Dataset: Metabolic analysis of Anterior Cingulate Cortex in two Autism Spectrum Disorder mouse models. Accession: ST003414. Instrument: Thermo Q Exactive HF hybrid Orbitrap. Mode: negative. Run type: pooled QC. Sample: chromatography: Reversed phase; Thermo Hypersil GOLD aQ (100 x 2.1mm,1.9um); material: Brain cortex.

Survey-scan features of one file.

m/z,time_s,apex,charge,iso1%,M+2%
679.8982,85,4.4e4,1,55,-
866.7952,85,4.4e4,-,-,-
948.7989,85,4.1e4,-,-,-
596.8966,85,4.0e4,-,-,-
724.8598,85,4.0e4,-,-,-
812.8430,85,3.9e4,-,-,-
629.8837,85,3.9e4,-,-,-
804.8539,85,3.7e4,-,-,-
873.8983,85,3.6e4,1,63,-
754.8023,85,3.5e4,-,-,-
746.8557,85,3.5e4,-,-,-
520.9087,85,3.5e4,-,-,-
814.8514,85,3.5e4,-,-,-
684.9177,85,3.5e4,-,-,-
802.8992,85,3.2e4,-,-,-
777.8751,85,3.2e4,1,53,-
878.8749,85,3.1e4,-,-,-
706.8162,85,3.1e4,-,-,-
753.9961,85,3.0e4,-,-,-
868.7964,85,3.0e4,-,-,-
822.8331,85,3.0e4,1,81,-
526.8355,85,2.9e4,-,-,-
788.8754,85,2.9e4,-,-,-
888.8700,85,2.8e4,-,-,-
918.8060,85,2.8e4,-,-,-
524.9402,85,2.7e4,-,-,-
810.8054,85,2.7e4,-,-,-
902.8323,85,2.7e4,-,-,-
612.8242,85,2.5e4,-,-,-
678.9001,85,2.5e4,-,-,-
964.7735,85,2.4e4,-,-,-
686.8754,85,2.4e4,-,-,-
672.8929,85,2.4e4,-,-,-
872.8979,85,2.3e4,-,-,-
730.8328,85,2.3e4,-,-,-
905.8450,85,2.3e4,1,78,-
654.8661,85,2.3e5,1,15,35
638.8919,85,1.7e5,1,15,29
595.9367,85,1.7e5,1,55,19
610.9127,85,1.6e5,-,-,-
752.8443,85,1.6e5,1,18,43
556.8884,85,1.6e5,-,-,-
693.9150,85,1.4e5,1,56,32
572.9201,85,1.2e5,-,-,-
540.9142,85,9.0e4,-,-,-
768.8176,85,9.0e4,1,21,55
692.9176,85,8.7e4,-,-,-
640.8501,85,8.1e4,-,-,-
626.8876,85,7.7e4,-,-,-
622.9170,85,7.5e4,-,-,-
677.9408,85,7.5e4,1,51,-
510.8618,85,7.0e4,-,-,-
589.9846,85,7.0e4,-,-,-
570.9910,85,5.9e4,-,-,-
775.9196,85,5.7e4,1,65,35
558.8471,85,5.3e4,-,-,-
574.9174,85,5.2e4,-,-,-
852.8220,85,4.8e4,-,-,-
820.8310,85,4.3e4,-,-,-
534.8852,85,4.2e4,-,-,-
836.8052,85,4.1e4,-,-,-
913.8313,85,3.8e4,1,78,48
690.8420,85,3.6e4,-,-,-
530.8202,85,3.5e4,-,-,-
740.8262,85,3.4e4,-,-,-
576.8917,85,3.2e4,-,-,-
889.8709,85,3.1e4,1,89,55
658.8227,85,2.9e4,-,-,-
603.0380,85,2.8e4,-,-,-
540.9721,85,2.7e4,-,-,-
627.0514,85,2.6e4,-,-,-
998.8537,85,2.5e4,-,-,-
761.9006,85,2.3e4,-,-,-
668.9701,85,2.2e4,-,-,-
886.8550,85,2.2e4,-,-,-
542.0627,85,2.1e4,-,-,-
788.8236,85,2.1e4,-,-,-
528.9090,86,2.4e5,-,-,-
611.9108,86,2.0e5,1,57,29
670.8398,86,1.7e5,-,-,-
572.8624,86,1.4e5,1,17,32
588.8942,86,1.1e5,-,-,-
627.8848,86,9.2e4,-,-,-
579.9628,86,7.3e4,1,39,-
672.8388,86,7.3e4,-,-,-
624.8764,86,6.3e4,-,-,-
656.8245,86,6.2e4,-,-,-
725.8621,86,6.0e4,1,58,41
733.8505,86,5.7e4,-,-,-
588.8356,86,5.3e4,1,32,44
597.8951,86,5.2e4,1,58,-
732.8513,86,5.1e4,-,-,-
592.8656,86,5.0e4,-,-,-
748.8249,86,4.6e4,-,-,-
815.8543,86,4.3e4,1,74,43
558.8853,86,4.2e4,-,-,-
642.8479,86,3.4e4,-,-,-
526.8977,86,3.4e4,-,-,-
636.8699,86,3.0e4,-,-,-
688.8117,86,3.0e4,-,-,-
514.8464,86,2.8e4,-,-,-
792.8408,86,2.6e4,-,-,-
558.9425,86,2.6e4,-,-,-
897.8571,86,2.6e4,1,65,-
950.8024,86,2.6e4,-,-,-
799.8790,86,2.4e4,-,-,-
759.9463,86,2.4e4,-,-,-
817.8114,86,2.4e4,-,-,-
899.8144,86,2.2e4,-,-,-
574.8203,86,2.2e4,-,-,-
606.9424,86,2.1e4,-,-,-
735.8483,86,2.1e4,-,-,-
628.8839,86,6.5e4,-,-,-
500.9167,86,5.4e4,-,-,-
542.8728,86,5.3e4,-,-,-
650.8477,86,5.0e4,1,45,-
581.9215,86,4.4e4,-,-,-
580.9242,86,3.5e4,-,-,-
847.8007,86,3.5e4,-,-,-
848.8012,86,3.3e4,-,-,-
912.8291,86,2.9e4,-,-,-
558.9053,86,2.9e4,-,-,-
945.7784,86,2.9e4,1,82,-
846.8019,86,2.7e4,-,-,-
808.8136,86,2.5e4,-,-,-
628.7988,86,2.4e4,-,-,-
710.8346,86,2.3e4,-,-,-
709.8889,86,1.3e5,-,-,-
708.8920,86,7.8e4,-,-,-
831.8274,86,5.5e4,1,69,-
549.9016,86,5.4e4,-,-,-
514.8950,86,5.3e4,-,-,-
749.8237,86,4.8e4,1,76,49
695.8723,86,4.3e4,-,-,-
717.8759,86,3.6e4,1,66,-
586.9654,86,3.2e4,-,-,-
501.9159,86,3.1e4,-,-,-
928.8060,86,3.1e4,-,-,-
663.8528,86,2.6e4,-,-,-
793.8489,86,2.5e4,-,-,-
515.8912,87,1.0e5,-,-,-
706.8713,87,4.5e4,-,-,-
929.8050,87,4.4e4,1,77,-
734.8488,87,4.4e4,-,-,-
830.8279,87,3.6e4,-,-,-
613.8682,87,2.5e4,-,-,-
718.8346,87,2.1e4,-,-,-
784.7896,87,2.1e4,-,-,-
690.8932,87,5.2e4,-,-,-
652.8449,87,3.7e4,-,-,-
719.8339,87,2.3e4,-,-,-
634.8730,87,4.7e4,1,48,-
517.8897,87,2.9e4,-,-,-
849.8004,87,2.1e4,-,-,-
691.8931,88,3.2e4,-,-,-
705.8700,88,3.5e4,-,-,-
565.8740,88,3.3e4,-,-,-
593.9148,88,3.3e4,-,-,-
607.8918,89,7.5e4,-,-,-
689.8955,89,4.6e4,-,-,-
609.8883,89,4.6e4,-,-,-
707.8665,89,2.5e4,-,-,-
591.9179,89,5.8e4,-,-,-
608.8896,90,8.1e4,-,-,-
592.9153,90,6.0e4,-,-,-
674.9182,90,2.3e4,-,-,-
509.9140,92,3.1e4,-,-,-
510.9114,93,3.1e4,-,-,-
508.9159,94,3.3e4,-,-,-
584.8407,95,2.2e4,-,-,-
511.0820,110,4.3e4,-,-,-
504.9479,119,2.5e4,-,-,-
503.9503,119,2.5e4,-,-,-
540.0551,121,3.4e4,1,22,-
662.1035,121,2.5e4,1,28,9
554.0837,138,2.3e4,-,-,-
518.9769,138,2.8e4,-,-,-
519.9749,139,2.7e4,1,53,-
564.8422,157,2.2e4,-,-,-
535.0854,189,2.4e4,2,43,-
500.9519,194,6.1e4,-,-,-
591.0753,194,5.2e4,-,-,-
578.9842,195,2.4e4,1,47,-
557.1374,195,3.0e4,-,-,-
536.1586,195,2.3e4,-,-,-
501.9496,195,4.1e4,-,-,-
535.1553,196,9.0e4,-,-,-
592.0734,196,8.5e4,1,41,-
550.1663,196,2.2e4,-,-,-
662.1587,244,7.1e4,1,27,13
516.9944,284,2.4e4,-,-,-
732.2896,320,2.2e4,-,-,-
728.2319,323,3.3e4,2,66,-
1001.3225,326,6.7e4,2,78,-
971.3114,327,2.0e5,2,81,-
999.7714,327,2.4e4,2,93,-
551.2118,343,3.0e4,1,27,6
992.3168,344,9.4e4,2,84,-
805.1476,347,7.5e4,1,34,16
862.0660,347,2.5e4,1,73,-
